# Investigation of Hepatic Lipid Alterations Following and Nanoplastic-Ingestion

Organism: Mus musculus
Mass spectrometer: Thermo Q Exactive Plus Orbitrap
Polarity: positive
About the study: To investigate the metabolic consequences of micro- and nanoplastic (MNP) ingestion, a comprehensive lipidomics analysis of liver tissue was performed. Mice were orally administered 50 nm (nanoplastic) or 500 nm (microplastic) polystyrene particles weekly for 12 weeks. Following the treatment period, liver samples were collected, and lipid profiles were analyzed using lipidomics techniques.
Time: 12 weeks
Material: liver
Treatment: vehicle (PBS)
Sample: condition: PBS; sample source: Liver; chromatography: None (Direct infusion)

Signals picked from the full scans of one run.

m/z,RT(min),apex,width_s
418.2795,11.03,3.3e4,3
413.1574,11.03,1.6e4,6
392.2639,11.03,1.5e4,6
410.3628,11.03,1.3e4,3
412.2701,11.03,1.1e4,6
412.3264,11.03,4.3e4,2
380.3369,11.03,4.1e4,3
422.3294,11.03,3.8e4,3
406.2131,11.03,3.7e4,3
399.3258,11.03,3.0e4,2
426.3059,11.03,2.8e4,4
385.3462,11.03,2.6e4,4
426.1516,11.03,1.4e4,4
398.3991,11.03,1.4e4,6
396.2395,11.03,1.2e4,6
417.2697,11.03,1.1e4,7
425.3640,11.03,1.1e4,4
383.2062,11.04,1.2e5,3
383.1234,11.04,6.0e4,3
389.1930,11.04,3.8e4,3
408.3099,11.04,3.1e4,4
398.7617,11.04,1.5e4,7
421.2350,11.04,1.3e4,6
412.3785,11.04,1.0e4,3
386.2534,11.05,9.3e4,7
427.3249,11.05,4.6e4,4
424.2820,11.05,4.4e4,4
417.3357,11.05,2.9e4,5
404.2489,11.05,2.6e4,3
424.2536,11.05,1.6e4,7
389.1209,11.05,1.5e4,3
390.1625,11.05,1.4e4,4
396.2228,11.06,4.2e4,4
402.2119,11.06,4.1e4,5
427.1491,11.06,2.4e4,7
397.2428,11.06,1.6e4,4
399.3095,11.06,8.8e3,5
394.2434,11.07,3.6e4,3
405.2590,11.07,3.5e4,2
409.2712,11.07,3.2e4,3
422.7613,11.07,2.3e4,4
411.2635,11.07,2.3e4,5
407.2039,11.07,2.2e4,4
409.4037,11.07,2.1e4,7
420.2516,11.07,1.2e4,4
411.0362,11.07,1.1e4,4
401.1958,11.07,9.9e3,6
386.7398,11.08,2.2e4,3
424.2691,11.08,1.4e4,5
413.2375,11.08,1.4e4,5
401.2153,11.08,1.2e4,6
397.3050,11.08,9.6e3,5
405.1893,11.08,8.1e3,3
410.2747,11.09,3.8e4,5
380.2277,11.09,3.7e4,3
414.3576,11.09,3.3e4,10
386.2168,11.09,2.8e4,3
389.3044,11.09,2.6e4,6
399.2019,11.09,2.1e4,6
384.2955,11.09,2.0e4,3
408.1628,11.09,1.5e4,5
410.2539,11.09,1.1e4,6
392.2064,11.09,1.0e4,4
414.2517,11.10,4.0e4,4
428.3811,11.10,3.7e4,6
404.2914,11.10,3.6e4,7
428.3368,11.10,2.6e4,7
406.2584,11.10,2.3e4,2
393.1715,11.10,1.3e4,3
387.2353,11.10,1.2e4,4
384.4199,11.10,9.9e3,3
425.3731,11.10,4.3e4,4
413.2291,11.10,2.5e4,4
409.3827,11.10,2.0e4,6
389.1994,11.10,1.6e4,5
385.2204,11.10,1.4e4,3
419.2043,11.11,2.9e4,3
410.2016,11.11,2.8e4,4
399.7383,11.11,2.1e4,6
396.4562,11.11,2.1e4,4
389.1207,11.11,1.2e4,4
399.3258,11.12,2.5e4,4
400.3613,11.12,2.1e4,7
381.1312,11.12,9.3e3,6
412.3054,11.13,1.0e4,5
420.2691,11.14,4.1e4,3
425.2197,11.14,1.3e4,4
385.2836,11.14,1.1e4,5
383.3671,11.15,4.6e4,8
400.3782,11.15,3.1e4,3
424.3054,11.15,1.2e4,4
392.2143,11.16,5.5e4,12
416.0501,11.16,1.1e4,4
424.3261,11.16,7.6e3,4
427.3893,11.17,3.7e4,3
